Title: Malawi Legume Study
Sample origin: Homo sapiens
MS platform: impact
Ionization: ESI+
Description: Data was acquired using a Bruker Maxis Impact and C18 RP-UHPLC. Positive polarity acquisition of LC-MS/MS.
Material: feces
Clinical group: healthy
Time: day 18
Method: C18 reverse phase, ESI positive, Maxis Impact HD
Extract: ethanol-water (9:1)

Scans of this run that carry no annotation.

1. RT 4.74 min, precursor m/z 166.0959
ProductMz|Relative
81.0385|0.09
82.0233|0.09
84.9581|0.34
108.9981|0.10
124.0600|0.16
124.0865|1.00
133.0519|0.11
149.0699|0.09
162.0080|0.07
166.0981|0.54

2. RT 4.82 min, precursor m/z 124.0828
ProductMz|Relative
84.0443|0.83
108.9593|1.00

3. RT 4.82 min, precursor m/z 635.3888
ProductMz|Relative
121.1026|0.33
156.1441|0.34
405.3723|0.35
430.9347|0.44
459.3461|1.00
524.8514|0.50
525.5217|0.34
527.2900|0.53
548.3248|0.34
549.3564|0.42

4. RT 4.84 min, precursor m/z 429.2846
ProductMz|Relative
98.9756|0.11
144.9715|0.12
185.1366|0.09
217.0224|0.09
248.1612|0.09
367.1867|0.12
384.9307|0.10
387.2311|0.10
420.2232|0.10
429.2821|1.00

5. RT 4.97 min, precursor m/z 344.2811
ProductMz|Relative
85.0285|0.38
122.1091|0.09
159.0053|0.10
163.0852|0.11
183.1700|0.11
251.1971|0.09
282.0036|0.08
285.2017|0.08
342.2705|0.11
344.2835|1.00

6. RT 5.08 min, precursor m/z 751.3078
ProductMz|Relative
176.9526|0.08
211.9669|0.07
397.0324|0.07
437.1915|1.00
438.1998|0.25
471.3012|0.07
487.0773|0.10
600.2988|0.07
610.5269|0.08
747.9027|0.08

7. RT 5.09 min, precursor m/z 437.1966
ProductMz|Relative
86.0977|0.05
243.2407|0.05
298.1883|0.05
299.2675|0.04
323.0913|0.05
358.6817|0.04
365.2623|0.05
376.0428|0.04
435.0028|0.04
437.1950|1.00

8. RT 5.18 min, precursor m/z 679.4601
ProductMz|Relative
121.0833|0.02
184.0706|0.03
275.1160|0.02
284.1371|0.02
309.2841|0.02
415.2780|0.02
420.7267|0.02
643.6071|0.02
675.1959|0.02
679.4632|1.00

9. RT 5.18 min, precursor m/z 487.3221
ProductMz|Relative
210.0966|0.09
253.0540|0.12
277.1328|0.11
281.0804|0.10
313.2863|0.09
367.0955|0.10
413.1214|0.09
425.3250|0.10
432.2520|0.12
487.3257|1.00

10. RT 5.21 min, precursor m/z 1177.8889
ProductMz|Relative
195.1414|0.04
339.2712|0.04
357.2803|1.00
358.2857|0.30
359.2900|0.04
375.2914|0.14
785.5963|0.33
786.5960|0.14
787.6035|0.04

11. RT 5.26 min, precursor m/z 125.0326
ProductMz|Relative
84.9546|1.00

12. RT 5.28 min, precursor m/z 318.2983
ProductMz|Relative
97.0638|0.07
140.8662|0.09
258.2881|0.07
270.2839|0.07
282.2717|0.16
283.2800|0.08
300.2864|0.10
301.2890|0.09
316.2056|0.07
318.2997|1.00

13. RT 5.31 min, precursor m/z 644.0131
ProductMz|Relative
149.1371|0.12
177.0002|0.09
243.1583|0.18
293.2189|0.08
350.9478|0.09
353.3248|0.09
376.6819|0.08
387.9154|0.12
637.0537|0.09
644.0154|1.00

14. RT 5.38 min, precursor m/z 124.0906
ProductMz|Relative
83.0577|1.00
84.9606|0.43
107.0640|0.76

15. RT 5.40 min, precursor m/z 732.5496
ProductMz|Relative
117.0899|1.00
127.9376|0.27
146.0883|0.36
175.1314|0.60
184.0743|0.38
233.1700|0.29
496.2403|0.29
648.8040|0.30
667.3724|0.33
732.5563|0.77

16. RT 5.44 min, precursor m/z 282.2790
ProductMz|Relative
86.0592|0.11
88.0398|0.10
135.1170|0.08
181.0423|0.09
221.0867|0.08
225.2208|0.09
243.0635|0.09
252.2230|0.17
273.2167|0.09
282.2754|1.00

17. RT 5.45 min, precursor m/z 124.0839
ProductMz|Relative
84.0537|0.03
84.9599|0.03
120.9817|0.03
124.0874|1.00

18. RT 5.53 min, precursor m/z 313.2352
ProductMz|Relative
149.0607|0.38
154.0510|0.07
187.1160|0.06
201.1082|0.06
217.0265|0.06
259.0707|0.07
269.2057|0.07
277.2218|0.09
278.0305|0.07
313.2376|1.00

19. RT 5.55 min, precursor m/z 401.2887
ProductMz|Relative
81.0694|0.07
133.0626|0.09
200.0307|0.05
266.8899|0.08
268.2297|0.05
352.9925|0.07
360.0103|0.07
383.3292|0.06
399.3024|0.11
401.2894|1.00

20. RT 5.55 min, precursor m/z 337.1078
ProductMz|Relative
103.9797|0.03
134.0876|0.03
155.9227|0.03
157.1028|0.04
160.0152|0.04
212.8968|0.03
216.1264|0.07
257.0499|0.04
274.1986|0.05
337.1042|1.00

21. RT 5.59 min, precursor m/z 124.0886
ProductMz|Relative
83.0594|0.03
88.9080|0.02
107.0646|0.03
113.9643|0.04
124.0872|1.00

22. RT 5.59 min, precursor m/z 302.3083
ProductMz|Relative
107.0937|0.06
135.1214|0.06
252.2682|0.11
254.2843|0.12
264.2733|0.08
282.2791|1.00
282.9026|0.05
283.2836|0.34
284.2970|0.29
302.3057|0.20

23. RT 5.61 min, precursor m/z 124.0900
ProductMz|Relative
83.0616|0.12
84.9571|0.05
106.0322|0.04
124.0877|1.00

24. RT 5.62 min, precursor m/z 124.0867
ProductMz|Relative
82.0468|0.03
124.0876|1.00

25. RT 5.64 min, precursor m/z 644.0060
ProductMz|Relative
317.0644|0.08
328.1729|0.10
330.1415|0.08
343.1868|0.10
518.8185|0.09
598.2800|0.09
600.7230|0.09
622.0250|0.09
637.4053|0.11
644.0139|1.00

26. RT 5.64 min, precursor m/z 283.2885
ProductMz|Relative
88.0383|0.71
93.0649|0.75
153.1320|0.62
168.0204|0.60
174.0801|0.46
187.0024|0.48
198.9442|0.77
220.0238|0.58
229.0987|0.60
235.1064|1.00

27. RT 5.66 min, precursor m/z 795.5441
ProductMz|Relative
90.9748|0.04
136.0748|0.06
184.0697|0.04
285.9742|0.04
299.0499|0.05
710.0342|0.04
791.6017|0.07
792.4941|0.06
793.5065|0.04
795.5422|1.00

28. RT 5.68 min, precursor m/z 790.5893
ProductMz|Relative
117.0667|0.30
117.0836|0.42
184.0761|1.00
270.0124|0.31
347.4276|0.31
369.9891|0.31
479.2849|0.31
773.5663|0.31
787.6743|0.55
790.5801|0.77

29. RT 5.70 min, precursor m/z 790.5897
ProductMz|Relative
117.0911|0.18
168.0366|0.55
175.1335|0.24
184.0721|1.00
185.0764|0.22
310.9356|0.18
345.1888|0.21
408.3111|0.19
788.7006|0.28
790.5867|0.44

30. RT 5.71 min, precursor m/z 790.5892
ProductMz|Relative
101.0986|0.13
115.0737|0.12
117.0884|0.20
168.0405|0.25
184.0736|1.00
291.1817|0.14
377.9686|0.15
399.9728|0.14
477.8319|0.12
741.8751|0.15

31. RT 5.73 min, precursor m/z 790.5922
ProductMz|Relative
117.0946|0.19
168.0378|0.76
175.1311|0.25
184.0733|1.00
234.1777|0.21
357.2556|0.22
477.2338|0.24
787.6973|0.21
788.6735|0.28
790.5895|0.32

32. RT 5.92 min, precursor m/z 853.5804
ProductMz|Relative
117.0900|0.08
200.0513|0.08
370.2490|0.08
393.1667|0.09
461.2089|0.08
517.0663|0.08
552.9278|0.08
616.7319|0.08
754.5478|0.08
853.5809|1.00

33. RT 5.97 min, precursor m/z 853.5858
ProductMz|Relative
184.0733|0.10
322.1786|0.08
421.1938|0.15
421.2424|0.10
483.7853|0.08
556.0134|0.08
785.0034|0.07
849.6382|0.13
850.5903|0.08
853.5840|1.00

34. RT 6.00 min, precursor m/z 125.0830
ProductMz|Relative
82.0670|0.28
84.0423|0.24
84.0545|0.24
107.0612|0.13
123.0875|0.24
125.0833|1.00

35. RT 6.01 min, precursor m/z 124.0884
ProductMz|Relative
83.0623|0.02
107.0599|0.06
124.0868|1.00

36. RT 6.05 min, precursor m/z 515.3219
ProductMz|Relative
104.0971|0.07
259.0880|0.05
275.9557|0.07
277.9928|0.05
327.2833|0.05
339.6675|0.06
343.1543|0.05
370.1795|0.05
495.7526|0.06
515.3211|1.00

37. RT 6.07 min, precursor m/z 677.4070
ProductMz|Relative
88.0265|0.07
184.0743|0.14
277.1700|0.09
335.7011|0.12
365.1381|0.07
422.2652|0.07
572.2617|0.07
645.5339|0.07
668.1316|0.07
677.4087|1.00

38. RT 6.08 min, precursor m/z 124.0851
ProductMz|Relative
83.0611|0.03
95.0869|0.03
124.0874|1.00

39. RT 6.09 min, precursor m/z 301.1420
ProductMz|Relative
123.0753|0.06
126.0649|0.06
153.0894|0.05
215.0954|0.07
256.2110|0.06
282.2828|0.11
285.1749|0.07
297.0706|0.12
299.1541|0.09
301.1436|1.00

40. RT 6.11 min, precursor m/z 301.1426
ProductMz|Relative
119.0855|0.10
138.1025|0.09
139.1135|0.07
167.0438|0.08
174.0914|0.07
224.1016|0.08
245.0487|0.07
254.2848|0.15
259.0925|0.09
301.1424|1.00

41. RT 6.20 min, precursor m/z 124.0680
ProductMz|Relative
83.0600|0.56
90.9449|0.46
100.9371|1.00

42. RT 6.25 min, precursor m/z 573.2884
ProductMz|Relative
83.0886|0.07
104.1035|0.08
133.0895|0.06
155.0105|0.18
313.2781|1.00
314.2740|0.13
555.2840|0.12
569.1123|0.06
569.8817|0.08
571.3052|0.09

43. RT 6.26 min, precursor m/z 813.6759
ProductMz|Relative
125.0006|0.07
126.0557|0.05
184.0750|1.00
185.0737|0.11
459.2605|0.05
552.5316|0.15
632.4290|0.05
809.6346|0.06
811.4584|0.05
813.6874|0.27

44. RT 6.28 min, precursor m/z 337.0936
ProductMz|Relative
183.0600|0.51
183.0827|0.51
195.0180|0.59
228.9773|0.49
237.8785|0.73
266.2536|0.51
284.1037|0.54
288.3102|1.00
319.2545|0.59
321.2238|0.54

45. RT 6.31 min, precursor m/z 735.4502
ProductMz|Relative
158.9877|0.09
168.0786|0.09
184.0765|0.42
289.2257|0.11
303.1828|0.10
313.8593|0.09
459.2439|0.10
689.4574|0.14
690.4393|0.14
735.4512|1.00

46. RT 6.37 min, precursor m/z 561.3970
ProductMz|Relative
90.8683|0.07
119.0839|0.07
133.0830|0.06
139.0709|0.07
232.0367|0.07
249.9537|0.06
372.2342|0.09
429.2049|0.08
463.2379|0.08
561.3997|1.00

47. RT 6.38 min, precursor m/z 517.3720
ProductMz|Relative
104.0958|0.13
124.9955|0.11
160.0915|0.07
184.0744|0.52
188.0395|0.07
305.2206|0.07
327.1843|0.07
459.2567|0.21
515.3125|0.08
517.3738|1.00

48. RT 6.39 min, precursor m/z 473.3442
ProductMz|Relative
89.0521|0.08
146.1152|0.08
151.1506|0.07
195.1393|0.08
226.9328|0.08
307.1068|0.07
317.1862|0.07
336.9287|0.07
390.3033|0.07
473.3438|1.00

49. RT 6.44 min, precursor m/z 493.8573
ProductMz|Relative
100.0742|0.14
104.0877|0.09
104.1073|0.26
125.0008|0.08
184.0746|1.00
215.1439|0.12
313.1943|0.08
313.2692|0.18
478.3372|0.12
485.3430|0.08

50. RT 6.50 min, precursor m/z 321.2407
ProductMz|Relative
137.1339|0.05
164.0814|0.05
189.0100|0.04
201.1035|0.05
207.1778|0.05
208.0428|0.04
275.1319|0.04
297.9720|0.04
319.1674|0.05
321.2435|1.00

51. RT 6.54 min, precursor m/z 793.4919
ProductMz|Relative
87.0425|0.15
184.0765|0.38
232.9205|0.09
401.9863|0.07
409.8951|0.08
508.1170|0.11
747.4890|0.17
789.5511|0.08
790.5738|0.13
793.4930|1.00

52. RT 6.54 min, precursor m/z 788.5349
ProductMz|Relative
87.0430|0.29
168.0372|0.06
168.0580|0.06
184.0737|1.00
185.0810|0.11
219.1262|0.05
377.8801|0.05
445.7753|0.05
747.4969|0.05
788.5394|0.15

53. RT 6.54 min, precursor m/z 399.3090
ProductMz|Relative
85.0326|0.16
85.1006|0.07
187.9472|0.07
239.2353|0.07
297.2422|0.08
331.9756|0.08
343.2328|0.09
351.9847|0.13
356.2135|0.07
399.3042|1.00

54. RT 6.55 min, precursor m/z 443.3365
ProductMz|Relative
163.9455|0.05
164.0730|0.06
170.9841|0.04
177.1638|0.04
324.1427|0.05
330.2883|0.05
360.0116|0.07
395.0609|0.05
441.3224|0.11
443.3316|1.00

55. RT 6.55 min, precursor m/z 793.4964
ProductMz|Relative
87.0394|0.05
185.0768|0.07
264.1176|0.05
288.9901|0.06
536.5469|0.07
644.0327|0.04
747.5017|0.16
790.5375|0.07
790.5784|0.05
793.4932|1.00

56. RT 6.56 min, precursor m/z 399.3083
ProductMz|Relative
84.8711|0.08
85.0280|0.25
223.1344|0.08
234.7992|0.08
281.1460|0.08
296.3115|0.09
320.2604|0.08
331.7143|0.07
397.3303|0.07
399.3112|1.00

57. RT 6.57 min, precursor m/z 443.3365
ProductMz|Relative
85.0259|0.12
97.9898|0.07
149.0240|0.10
298.8952|0.10
305.1151|0.08
343.0927|0.08
422.8185|0.10
441.4525|0.12
441.4828|0.09
443.3352|1.00

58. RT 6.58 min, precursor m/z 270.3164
ProductMz|Relative
85.0089|0.06
99.0266|0.06
127.0785|0.05
137.0968|0.07
213.0717|0.05
217.1383|0.10
225.8863|0.07
227.9598|0.06
253.2182|0.08
270.3184|1.00

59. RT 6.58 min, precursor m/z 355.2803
ProductMz|Relative
78.0057|0.08
80.9463|0.18
111.0612|0.09
130.0770|0.08
182.1183|0.09
221.1000|0.09
331.3012|0.13
332.9779|0.12
338.3098|0.11
355.2822|1.00

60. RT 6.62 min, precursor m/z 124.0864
ProductMz|Relative
83.0615|0.04
107.0610|0.03
124.0863|1.00

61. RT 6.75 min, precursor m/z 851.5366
ProductMz|Relative
229.1132|0.09
283.0248|0.09
305.1547|0.09
373.8988|0.09
377.2626|0.31
378.2675|0.19
673.5393|0.08
805.5195|0.19
847.5822|0.14
851.5375|1.00

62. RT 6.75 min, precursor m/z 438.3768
ProductMz|Relative
82.9455|0.18
87.0479|0.09
89.0630|0.18
133.0851|0.30
189.0648|0.11
239.1471|1.00
268.2788|0.10
337.2020|0.53
393.2404|0.15
421.3490|0.22

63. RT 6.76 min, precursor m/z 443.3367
ProductMz|Relative
90.9772|0.04
203.1060|0.03
214.1185|0.03
238.1122|0.03
373.1336|0.03
377.2664|0.17
397.2452|0.04
398.2574|0.03
426.3326|0.04
443.3319|1.00

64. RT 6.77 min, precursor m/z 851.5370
ProductMz|Relative
87.0434|0.10
121.0622|0.06
142.9310|0.06
377.2737|0.12
453.1935|0.06
513.0270|0.06
534.3613|0.07
647.3485|0.06
847.5887|0.10
851.5327|1.00

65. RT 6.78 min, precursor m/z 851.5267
ProductMz|Relative
128.9561|0.33
275.9757|0.45
283.2657|0.39
353.0591|0.37
377.2733|0.43
378.2753|0.41
398.1118|0.50
805.5350|0.80
806.5250|0.39
848.5779|1.00

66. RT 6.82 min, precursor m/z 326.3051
ProductMz|Relative
123.0431|0.11
146.0984|0.09
189.0094|0.08
190.0025|0.13
194.0850|0.09
194.9905|0.11
280.0911|0.08
283.3098|0.08
309.2864|0.09
326.3031|1.00

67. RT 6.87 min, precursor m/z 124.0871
ProductMz|Relative
80.6100|0.02
124.0877|1.00

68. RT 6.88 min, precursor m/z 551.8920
ProductMz|Relative
117.0926|1.00
125.0011|0.23
162.0579|0.20
208.0011|0.22
273.1914|0.25
381.1212|0.23
436.2118|0.25
462.2648|0.23
504.9225|0.23
549.3799|0.30

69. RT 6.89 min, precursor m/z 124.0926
ProductMz|Relative
83.0599|1.00
84.0601|0.66
84.9561|0.42
107.0580|0.26

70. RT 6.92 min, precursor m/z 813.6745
ProductMz|Relative
184.0743|1.00
185.0746|0.05
552.5269|0.03
553.5275|0.04
809.6433|0.03
810.5648|0.03
811.5471|0.03
811.6604|0.05

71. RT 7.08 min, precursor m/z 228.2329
ProductMz|Relative
90.9777|0.14
149.0087|0.08
163.1158|0.07
164.9453|0.09
172.0929|0.06
199.0706|0.05
228.2340|1.00

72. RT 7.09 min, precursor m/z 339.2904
ProductMz|Relative
83.0854|0.09
95.0845|0.04
111.1151|0.04
125.1008|0.04
139.1127|0.04
165.0483|0.03
167.1749|0.04
211.0973|0.03
337.1042|0.61
339.2928|1.00

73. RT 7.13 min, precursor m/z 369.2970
ProductMz|Relative
80.9381|0.06
151.0099|0.10
173.0801|0.09
184.0715|0.07
197.0641|0.06
233.2275|0.12
286.1840|0.10
311.1421|0.07
367.3580|0.08
369.2991|1.00

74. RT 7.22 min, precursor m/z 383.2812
ProductMz|Relative
125.1067|0.12
129.1120|0.07
163.1083|0.09
184.0737|0.09
340.2920|0.10
364.3122|0.15
365.3242|0.09
369.1134|0.09
381.1305|0.17
383.2770|1.00

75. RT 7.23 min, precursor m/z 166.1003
ProductMz|Relative
124.0866|0.98
125.0811|0.08
147.0896|0.06
148.0872|0.16
151.0109|0.08
166.0979|1.00

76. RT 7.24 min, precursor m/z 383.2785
ProductMz|Relative
105.0686|0.09
126.0912|0.07
126.9066|0.08
189.0527|0.09
191.1055|0.08
202.9363|0.09
253.1456|0.08
264.2855|0.09
280.0208|0.10
383.2760|1.00

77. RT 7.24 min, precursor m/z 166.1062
ProductMz|Relative
84.9585|0.05
121.9710|0.05
124.0883|1.00
125.0741|0.19
126.0718|0.05
148.0844|0.04

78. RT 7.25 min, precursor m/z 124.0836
ProductMz|Relative
79.0748|0.01
83.0600|0.02
107.0607|0.01
119.9775|0.01
124.0868|1.00

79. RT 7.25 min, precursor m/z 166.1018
ProductMz|Relative
81.0431|0.06
82.9443|0.06
124.0858|1.00
125.0755|0.06
148.0866|0.04

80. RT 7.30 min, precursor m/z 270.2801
ProductMz|Relative
90.9784|0.57
123.1176|0.52
139.0772|0.63
149.0718|0.61
193.1256|0.61
200.1701|0.54
220.0196|0.54
230.1381|1.00
258.0311|0.76
263.9461|0.72

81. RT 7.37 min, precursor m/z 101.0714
ProductMz|Relative
83.0829|0.19
101.0704|1.00

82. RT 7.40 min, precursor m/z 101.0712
ProductMz|Relative
100.1117|0.06
101.0338|0.10
101.0707|1.00

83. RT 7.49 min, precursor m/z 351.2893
ProductMz|Relative
90.9740|0.08
120.0074|0.05
171.0117|0.05
184.0795|0.07
247.1584|0.05
291.1918|0.05
329.8730|0.06
334.1188|0.07
349.1805|0.11
351.2887|1.00

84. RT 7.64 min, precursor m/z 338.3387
ProductMz|Relative
99.0820|0.77
142.0301|1.00
157.0520|0.58
200.9523|0.81
211.0114|0.55
228.1908|0.90
310.9048|0.68
312.1317|0.65
321.3167|0.94
336.1959|0.61

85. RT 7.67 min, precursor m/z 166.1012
ProductMz|Relative
80.0469|0.03
95.0563|0.04
97.0768|0.03
109.0035|0.04
123.0724|0.03
124.0873|0.64
125.0722|0.07
125.0928|0.10
148.0913|0.05
166.0994|1.00

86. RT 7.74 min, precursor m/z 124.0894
ProductMz|Relative
83.0590|0.02
84.0433|0.01
122.0829|0.01
124.0875|1.00

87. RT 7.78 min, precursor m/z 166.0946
ProductMz|Relative
84.0435|0.11
85.0327|0.02
121.0659|0.03
124.0873|0.75
125.0805|0.09
126.0797|0.03
138.9766|0.02
148.0909|0.03
149.0829|0.03
166.0984|1.00

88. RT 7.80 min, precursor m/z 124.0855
ProductMz|Relative
83.0610|0.02
116.9712|0.01
124.0877|1.00

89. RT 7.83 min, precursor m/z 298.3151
ProductMz|Relative
95.0874|0.09
116.1121|0.08
130.1254|0.09
165.1308|0.09
177.0667|0.09
184.8858|0.08
256.2617|0.13
280.1444|0.09
280.2999|0.09
298.3128|1.00

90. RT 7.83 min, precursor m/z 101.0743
ProductMz|Relative
83.0817|0.05
101.0714|1.00

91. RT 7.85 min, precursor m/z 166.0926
ProductMz|Relative
83.0613|0.08
108.0061|0.05
108.0568|0.04
124.0879|1.00
125.0755|0.07
148.0911|0.22
149.0761|0.07
151.0147|0.08

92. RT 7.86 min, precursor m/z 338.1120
ProductMz|Relative
97.1009|0.59
149.0783|1.00
156.9457|0.75
184.8934|0.84
197.0523|0.50
242.1701|0.66
254.1405|0.78
296.1078|0.75
296.1586|0.75
336.3551|0.69

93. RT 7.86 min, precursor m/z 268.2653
ProductMz|Relative
96.0595|0.50
158.1558|0.50
211.0475|0.41
227.1023|0.36
265.0585|0.41
268.2659|1.00

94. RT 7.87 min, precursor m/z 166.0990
ProductMz|Relative
84.0563|0.02
108.0789|0.03
124.0871|0.49
125.0766|0.06
125.1051|0.04
148.0842|0.03
149.0756|0.02
150.0747|0.03
162.0116|0.03
166.0990|1.00

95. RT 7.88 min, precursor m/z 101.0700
ProductMz|Relative
83.0576|0.05
83.0886|0.10
101.0718|1.00

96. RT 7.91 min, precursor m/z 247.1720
ProductMz|Relative
117.0138|0.08
124.0876|1.00
125.0841|0.08
126.0656|0.06
188.9915|0.07
189.0891|0.14
201.1669|0.07
202.0563|0.06
203.1411|0.17

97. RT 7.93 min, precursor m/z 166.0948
ProductMz|Relative
81.0432|0.04
84.0454|0.04
107.0631|0.08
108.0078|0.04
108.0430|0.04
123.0893|0.04
124.0877|1.00
125.0853|0.19
148.0885|0.07
150.0713|0.06

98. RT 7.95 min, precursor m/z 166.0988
ProductMz|Relative
107.0614|0.03
110.0613|0.03
117.0575|0.03
118.9370|0.03
124.0884|0.86
125.0748|0.03
137.1146|0.04
149.0766|0.04
151.1154|0.04
166.0992|1.00

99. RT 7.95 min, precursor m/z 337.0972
ProductMz|Relative
137.1354|0.81
157.1156|1.00
193.0781|0.97
203.0345|0.53
267.2034|0.56
270.9669|0.59
277.1393|0.81
280.1377|0.63
296.1559|0.81
335.2059|0.56

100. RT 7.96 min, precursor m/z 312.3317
ProductMz|Relative
116.9686|0.09
123.0794|0.06
147.1231|0.10
149.0634|0.07
184.8914|0.06
214.1208|0.06
270.2873|0.12
310.1506|0.06
310.3217|0.07
312.3308|1.00

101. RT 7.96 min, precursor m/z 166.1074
ProductMz|Relative
80.9489|0.04
85.0407|0.03
115.9717|0.05
124.0881|1.00
125.0915|0.03
126.0778|0.04
137.1130|0.03
142.9550|0.03
148.0875|0.10
151.0703|0.04

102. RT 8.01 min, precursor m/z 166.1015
ProductMz|Relative
83.0623|0.06
107.0595|0.03
124.0885|0.50
125.0752|0.07
125.0896|0.05
148.0666|0.03
148.0822|0.06
149.0765|0.03
151.0220|0.04
166.1002|1.00

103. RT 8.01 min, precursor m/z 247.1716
ProductMz|Relative
124.0500|0.09
124.0881|1.00
125.0853|0.06
162.8980|0.05
162.9986|0.06
165.1137|0.06
182.1038|0.06
194.0773|0.11
206.1465|0.05
247.1680|0.24

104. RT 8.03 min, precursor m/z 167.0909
ProductMz|Relative
84.0362|0.04
84.0467|0.05
99.0919|0.04
124.0568|0.03
124.0873|1.00
125.0744|0.21
126.0723|0.10
127.0345|0.07
149.0957|0.04

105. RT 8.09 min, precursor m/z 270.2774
ProductMz|Relative
82.0789|0.63
99.0813|0.63
125.1320|0.61
135.0032|0.61
168.0351|0.61
230.1128|0.52
230.1422|0.89
231.1232|1.00
234.0889|0.56
245.9106|0.72

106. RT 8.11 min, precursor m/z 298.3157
ProductMz|Relative
137.0992|0.05
157.0388|0.04
170.0364|0.05
184.8898|0.13
214.1296|0.05
224.1134|0.05
244.1357|0.08
252.8762|0.07
256.1326|0.05
298.3129|1.00

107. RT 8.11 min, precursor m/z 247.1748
ProductMz|Relative
107.9711|0.08
115.0768|0.08
124.0882|1.00
135.9683|0.08
140.0772|0.09
179.1570|0.08
189.0843|0.08
189.1159|0.08
205.1129|0.08
206.1455|0.28

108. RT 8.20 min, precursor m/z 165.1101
ProductMz|Relative
83.0627|0.05
123.0944|0.06
124.0873|1.00
125.0772|0.10
139.0574|0.04
148.0848|0.13
150.0672|0.05
165.1125|0.33

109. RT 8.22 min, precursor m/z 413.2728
ProductMz|Relative
111.0129|0.07
138.0574|0.09
189.0827|0.09
216.9249|0.07
271.1763|0.09
301.1404|0.12
373.1862|0.13
411.2809|0.10
411.3156|0.10
413.2757|1.00

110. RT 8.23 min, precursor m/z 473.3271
ProductMz|Relative
204.1035|0.10
249.0723|0.29
301.0752|0.10
305.1323|0.42
361.1954|0.76
362.2027|0.27
417.2584|0.42
418.2691|0.19
471.3368|0.27
473.3223|1.00

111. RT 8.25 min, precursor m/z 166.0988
ProductMz|Relative
81.0456|0.03
83.0618|0.03
123.0944|0.05
124.0884|0.90
125.0842|0.07
150.0675|0.04
166.1007|1.00

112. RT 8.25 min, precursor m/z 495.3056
ProductMz|Relative
83.0837|0.03
87.0422|0.03
184.0762|0.03
226.9577|0.07
259.0056|0.03
348.8326|0.03
446.7148|0.04
475.5102|0.03
481.0976|0.03
495.3074|1.00

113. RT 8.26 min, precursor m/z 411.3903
ProductMz|Relative
109.1023|1.00
110.1049|0.09
127.1146|0.21
141.0528|0.08
158.9683|0.08
175.0393|0.06
268.2784|0.08
393.3819|0.11
409.4661|0.07
411.3890|0.06

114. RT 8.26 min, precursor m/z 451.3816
ProductMz|Relative
143.1140|0.10
160.9647|0.08
198.0305|0.08
216.9223|0.11
226.9604|0.09
385.1958|0.08
408.4302|0.11
435.7528|0.08
449.2066|0.12
451.3796|1.00

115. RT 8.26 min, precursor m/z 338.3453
ProductMz|Relative
81.0718|0.11
83.0854|0.09
110.1071|0.08
149.1381|0.17
177.1846|0.11
210.1072|0.09
303.3135|0.21
321.3213|0.20
336.1964|0.09
338.3450|1.00

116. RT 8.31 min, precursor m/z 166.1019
ProductMz|Relative
85.0387|0.04
108.0566|0.04
123.0578|0.03
124.0516|0.05
124.0882|0.92
125.0838|0.05
138.1036|0.03
148.0896|0.09
150.0650|0.04
166.1007|1.00

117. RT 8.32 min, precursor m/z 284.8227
ProductMz|Relative
97.1040|0.94
111.0800|0.73
159.0951|0.67
170.0307|0.64
213.1573|0.55
217.0835|0.70
248.0280|0.58
259.9142|1.00
266.2943|0.76
267.2978|0.82

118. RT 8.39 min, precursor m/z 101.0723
ProductMz|Relative
84.0910|0.04
101.0735|1.00
